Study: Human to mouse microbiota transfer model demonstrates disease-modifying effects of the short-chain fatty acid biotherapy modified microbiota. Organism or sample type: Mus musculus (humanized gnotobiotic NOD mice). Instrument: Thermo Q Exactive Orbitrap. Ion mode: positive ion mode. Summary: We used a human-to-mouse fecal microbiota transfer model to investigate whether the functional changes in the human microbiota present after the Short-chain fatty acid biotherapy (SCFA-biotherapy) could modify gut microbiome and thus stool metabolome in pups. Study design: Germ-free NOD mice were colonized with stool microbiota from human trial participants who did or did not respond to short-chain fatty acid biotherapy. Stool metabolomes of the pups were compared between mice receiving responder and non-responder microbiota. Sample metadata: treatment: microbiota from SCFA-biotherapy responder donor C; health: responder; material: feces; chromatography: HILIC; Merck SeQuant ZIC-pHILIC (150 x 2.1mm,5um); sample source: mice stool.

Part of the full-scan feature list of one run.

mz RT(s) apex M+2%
403.1350 856 1.1e6 -
321.1296 857 2.1e6 -
264.0718 859 3.6e6 -
228.0509 859 3.3e6 -
154.0979 859 1.4e6 -
285.1574 859 1.3e6 -
384.2131 860 3.0e6 -
271.1291 860 2.5e6 -
492.1847 860 1.9e6 -
386.1921 860 1.6e6 -
174.0879 861 3.9e6 -
379.1831 861 3.1e6 -
220.0822 861 2.7e6 -
88.0394 861 1.6e6 -
295.1141 861 1.4e6 -
423.2247 861 9.6e5 -
311.1604 862 3.0e6 -
198.0440 862 1.5e6 -
348.1447 863 3.2e6 -
302.1706 863 2.3e6 -
352.1873 863 1.9e6 -
277.0901 863 1.1e6 -
332.1614 863 1.8e6 -
371.1813 863 1.1e6 -
172.0609 864 4.8e6 -
329.1714 864 2.6e6 -
273.1084 864 2.0e6 -
333.1650 864 1.2e6 -
466.2307 864 1.2e6 -
415.1714 864 1.0e6 -
148.0730 864 1.0e6 -
316.1148 864 9.6e5 -
205.1189 865 1.2e6 -
337.2127 865 1.1e6 -
365.1823 866 1.9e6 -
341.1705 866 1.4e6 -
218.0665 866 1.1e6 -
249.1451 867 2.8e6 -
300.1313 867 2.3e6 -
164.0922 867 2.3e6 -
279.1556 867 2.0e6 -
121.0691 867 1.3e6 -
324.1558 868 1.5e6 -
125.0762 869 4.6e6 -
144.0658 869 1.5e6 -
266.0962 869 1.1e6 -
254.1234 869 9.5e5 -
361.1731 870 1.2e6 -
236.1861 871 2.1e6 -
196.0821 871 2.0e6 -
161.0924 872 2.3e6 -
178.0591 872 1.8e6 -
421.1455 872 1.6e6 -
220.1185 873 2.2e6 -
355.1860 873 1.5e6 -
251.1121 873 1.0e6 -
304.1392 873 1.0e6 -
234.1087 873 9.6e5 -
228.0982 873 1.7e6 -
157.0742 873 9.7e5 -
148.0485 873 9.7e5 -
238.1290 873 9.6e5 -
165.0884 874 3.4e6 -
398.1930 874 1.1e6 -
253.1194 875 3.6e6 -
303.1190 875 1.6e6 -
292.1392 876 1.7e6 -
431.1659 876 1.6e6 -
244.0932 876 1.3e6 -
343.1983 877 2.7e6 -
293.1713 877 1.3e6 -
359.1565 877 1.2e6 -
208.0722 878 2.7e6 -
178.1079 878 2.7e6 -
434.2250 878 1.1e6 -
453.2085 879 1.3e6 -
448.1950 879 1.2e6 -
312.1561 879 1.1e6 -
385.1244 879 1.1e6 -
272.1126 879 1.0e6 -
203.1032 880 3.9e6 16
148.0380 880 1.2e6 -
427.1829 881 1.7e6 -
373.1597 881 1.0e6 -
317.1476 882 1.9e6 -
202.0715 882 1.7e6 -
359.1933 882 1.1e6 -
280.1031 882 1.0e6 -
204.0984 883 5.0e6 -
194.1029 883 1.3e6 -
396.1883 883 1.2e6 -
236.0767 883 9.3e5 -
257.1135 884 1.9e6 -
156.0661 884 1.8e6 -
295.1658 884 9.5e5 -
274.1597 884 1.3e6 -
364.1875 884 1.3e6 -
211.1081 884 1.2e6 -
230.1327 885 2.9e6 -
270.1191 885 1.2e6 -
94.0622 886 4.3e6 -
233.0637 886 9.9e5 -
278.1237 887 4.3e6 -
290.1356 887 3.3e6 -
529.2621 887 1.4e6 -
157.0611 887 1.0e6 -
298.1765 888 3.6e6 -
218.1138 888 1.3e6 -
400.2100 888 1.1e6 -
319.1492 888 9.4e5 -
315.1544 889 2.4e6 -
219.1344 889 2.4e6 -
410.1660 889 2.0e6 -
148.0444 889 1.6e6 -
287.1363 890 2.2e6 -
282.1566 890 1.2e6 -
259.1404 891 3.6e6 -
247.0929 891 3.5e6 -
267.0980 891 2.9e6 -
292.0855 891 1.3e6 -
329.1565 891 1.2e6 -
275.1440 891 1.1e6 -
303.0684 891 1.1e6 -
268.1029 891 1.0e6 -
380.1824 891 9.9e5 -
367.2229 892 1.9e6 -
314.1353 892 1.5e6 -
256.1180 892 1.2e6 -
146.1011 892 1.0e6 -
226.0826 893 2.7e6 -
280.1398 893 1.8e6 -
337.1607 893 1.7e6 -
192.0248 893 1.4e6 -
586.2832 893 1.3e6 -
395.2294 893 1.3e6 -
154.0746 894 4.5e6 -
170.0427 894 3.4e6 -
324.1554 894 1.9e6 -
228.1084 894 1.1e6 -
227.0343 894 9.9e5 -
112.0506 895 2.4e6 -
148.0367 895 1.9e6 -
230.0960 895 1.5e6 -
149.0581 895 1.5e6 -
328.1870 895 1.2e6 -
259.0929 895 9.4e5 -
148.0484 895 3.4e6 -
358.1693 895 1.7e6 -
293.1346 895 1.4e6 -
132.1022 895 1.2e6 -
301.1387 896 3.1e6 -
351.1764 896 2.2e6 -
419.2505 896 1.1e6 -
316.1873 897 2.0e6 -
310.1136 898 3.6e6 -
160.1084 898 2.6e6 -
282.1085 898 2.4e6 -
466.2303 898 1.3e6 -
432.2463 898 1.3e6 -
358.2092 898 1.2e6 -
147.0877 898 1.1e6 -
228.1429 898 1.1e6 -
343.1622 898 9.8e5 -
176.0558 899 4.0e6 -
360.1886 899 2.1e6 -
216.0983 899 1.3e6 -
158.0451 899 1.2e6 -
172.0608 899 1.2e6 -
307.1219 899 1.2e6 -
314.1725 900 1.0e6 -
240.1348 901 4.0e6 -
206.0454 901 2.4e6 -
346.1348 901 2.2e6 -
142.0502 901 1.1e6 -
294.1453 901 1.1e6 -
242.0663 901 9.4e5 -
349.1726 901 9.2e5 -
188.0559 902 4.2e6 -
369.2138 902 1.8e6 -
228.0509 902 1.6e6 -
169.0588 903 2.8e6 -
244.1660 903 1.4e6 -
236.1245 904 1.8e6 -
147.0891 904 1.7e6 -
334.1600 905 2.0e6 -
332.1819 905 1.9e6 -
283.1288 905 1.6e6 -
319.1631 905 1.2e6 -
272.1723 905 1.1e6 -
136.0640 905 4.2e6 -
288.1197 905 1.9e6 -
373.1727 905 1.5e6 -
249.1084 905 1.3e6 -
264.0484 905 9.6e5 -
264.1082 906 2.2e6 -
383.1167 906 2.1e6 -
285.1437 906 1.8e6 -
185.0328 906 1.5e6 -
425.2402 906 1.2e6 -
154.1006 906 1.0e6 -
245.1137 907 3.0e6 -
359.1573 907 1.1e6 -
243.1092 908 2.4e6 -
406.1319 908 2.2e6 -
333.1645 908 1.6e6 -
416.2146 908 1.5e6 -
241.0822 909 1.4e6 -
262.1403 910 4.2e6 -
312.0832 910 4.2e6 -
296.1608 910 1.6e6 -
315.1660 910 1.2e6 -
384.1508 912 2.9e6 -
418.2021 912 2.1e6 -
376.1843 912 1.8e6 -
398.2041 912 1.7e6 -
342.1256 913 1.9e6 -
311.1606 913 1.2e6 -
354.2027 914 3.0e6 -
358.1011 914 1.8e6 -
139.0555 914 1.7e6 -
371.2294 915 4.8e6 -
130.1593 917 2.4e6 -
362.1925 917 1.0e6 -
132.0771 917 1.4e6 -
116.0344 917 1.1e6 -
174.0878 918 2.6e6 -
90.0551 918 2.0e6 -
291.1548 918 1.5e6 -
313.1396 918 1.0e6 -
118.1204 919 1.6e6 -
386.2040 919 1.1e6 -
307.1503 920 5.0e6 -
118.0695 920 1.1e6 -
405.1725 920 1.0e6 -
275.1361 921 2.0e6 -
332.1283 921 9.7e5 -
219.0980 922 2.2e6 -
119.0838 922 2.0e6 -
501.2299 922 1.7e6 -
432.1722 922 1.6e6 -
315.1790 922 1.6e6 -
266.0877 923 4.8e6 -
232.0457 923 2.3e6 -
301.1389 924 1.5e6 -
344.2551 924 1.2e6 -
118.0953 925 4.2e6 -
118.0795 925 3.3e6 -
248.0591 925 1.8e6 -
139.0685 925 1.8e6 -
143.0488 925 1.5e6 -
289.1515 925 1.3e6 -
118.0540 925 1.2e6 -
331.1493 925 1.1e6 -
202.0829 925 1.0e6 -
163.0605 926 4.7e6 -
145.0498 926 1.8e6 -
287.1362 926 1.6e6 -
310.1766 927 1.9e6 -
346.0097 927 1.3e6 -
330.1398 927 1.1e6 -
251.0369 927 1.1e6 -
233.1251 927 1.1e6 -
273.1200 927 9.3e5 -
326.1713 927 1.3e6 -
260.0542 927 1.2e6 -
227.1144 927 1.1e6 -
185.0774 927 9.3e5 -
203.1144 928 4.9e6 -
415.1463 928 2.4e6 -
332.1580 928 2.2e6 -
302.0994 928 2.1e6 -
129.0549 928 1.5e6 -
128.0708 929 3.5e6 -
345.1643 929 3.2e6 -
206.0664 929 1.9e6 -
322.1327 929 1.9e6 -
127.0392 929 1.4e6 -
267.1276 929 1.4e6 -
447.2092 929 1.3e6 -
162.0876 929 1.2e6 -
254.1506 929 1.1e6 -
373.1609 929 1.0e6 -
185.9604 929 9.4e5 -
403.1349 930 3.5e6 -
148.0042 930 2.5e6 -
263.1243 930 1.2e6 -
327.1551 930 1.2e6 -
205.1189 931 2.8e6 -
318.1301 931 1.8e6 -
245.1865 931 9.4e5 -
163.9782 932 1.7e6 -
252.1084 933 2.5e6 -
283.1409 933 1.4e6 -
224.0670 933 1.2e6 -
277.1399 933 1.0e6 -
342.1399 933 1.0e6 -
365.1060 934 1.7e6 -
386.6597 934 1.2e6 -
318.1665 934 1.1e6 -
422.1065 935 2.9e6 10
184.0280 935 1.5e6 -
147.0848 936 2.6e6 -
276.1654 936 1.2e6 -
299.1606 936 1.2e6 -
272.1592 937 2.1e6 -
285.1445 937 1.9e6 -
331.2061 937 1.5e6 -
452.2150 937 1.2e6 -
313.1165 937 9.7e5 -
437.1887 938 1.4e6 -
316.1255 938 9.3e5 -
259.1407 938 4.7e6 -
150.0765 939 3.5e6 -
241.1187 939 1.4e6 -
288.1191 940 1.7e6 -
262.1405 941 2.2e6 -
246.1091 941 1.9e6 -
168.0789 942 2.7e6 -
264.6193 942 1.5e6 -
231.0981 942 1.4e6 -
316.1875 942 1.3e6 -
218.1221 942 1.2e6 -
202.0482 942 1.1e6 -
398.1330 943 4.4e6 -
296.0983 943 3.4e6 -
206.1030 943 1.7e6 -
195.0295 943 1.4e6 -
408.1652 944 1.3e6 -
360.1766 945 3.0e6 -
324.1294 945 1.8e6 -
348.0707 945 1.2e6 -
290.0880 945 1.2e6 -
279.0482 946 1.0e6 -
342.1664 948 2.3e6 -
445.1932 948 2.0e6 -
117.0549 948 1.3e6 -
389.1181 948 1.2e6 -
367.1141 949 2.1e6 -
198.0855 950 2.0e6 -
321.0660 950 1.8e6 -
242.1251 950 1.1e6 -
491.2483 951 1.9e6 -
113.0711 951 1.8e6 -
305.1471 951 1.2e6 -
479.2511 951 1.0e6 -
296.1611 953 1.7e6 -
303.1184 953 1.3e6 -
317.1459 953 1.3e6 -
311.1607 954 4.0e6 -
269.1864 954 1.8e6 -
339.1546 954 1.2e6 -
641.1255 954 1.2e6 -
324.1921 955 2.0e6 -
330.1188 955 1.7e6 -
216.0571 955 1.6e6 -
209.1403 955 1.5e6 -
233.1250 955 1.3e6 -
429.2465 955 1.0e6 -
246.1566 956 4.3e6 -
323.1454 956 4.1e6 -
298.1041 956 2.3e6 -
261.1199 956 1.1e6 -
392.1306 956 1.1e6 -
340.1876 956 9.6e5 -
127.0687 957 3.0e6 -
370.1736 957 2.0e6 -
261.1563 957 1.5e6 -
225.1238 957 1.2e6 -
110.0572 957 9.7e5 -
332.1569 960 2.4e6 -
614.3014 960 9.9e5 -
390.2001 960 9.5e5 -
260.1360 961 2.1e6 -
278.1869 961 1.4e6 -
289.1515 961 9.7e5 -
325.1137 961 9.6e5 -
492.1934 961 1.9e6 -
472.2084 961 1.7e6 -
267.1347 961 1.5e6 -
464.1997 961 9.9e5 -
230.1869 962 4.6e6 -
94.9298 963 3.2e6 -
218.1505 964 3.5e6 -
343.1737 964 2.0e6 -
276.1672 964 1.3e6 -
266.1870 964 1.2e6 -
375.1763 965 3.6e6 -
233.1502 965 2.8e6 -
351.1767 965 2.1e6 -
271.1286 965 1.4e6 -
398.1914 965 1.2e6 -
383.0795 965 1.0e6 -
294.1307 965 1.0e6 -
427.2450 966 2.8e6 -
310.1767 966 2.8e6 -
307.0964 966 1.4e6 -
270.1454 966 1.2e6 -
205.1016 966 9.7e5 -
319.1622 967 2.5e6 -
382.0834 968 1.7e6 -
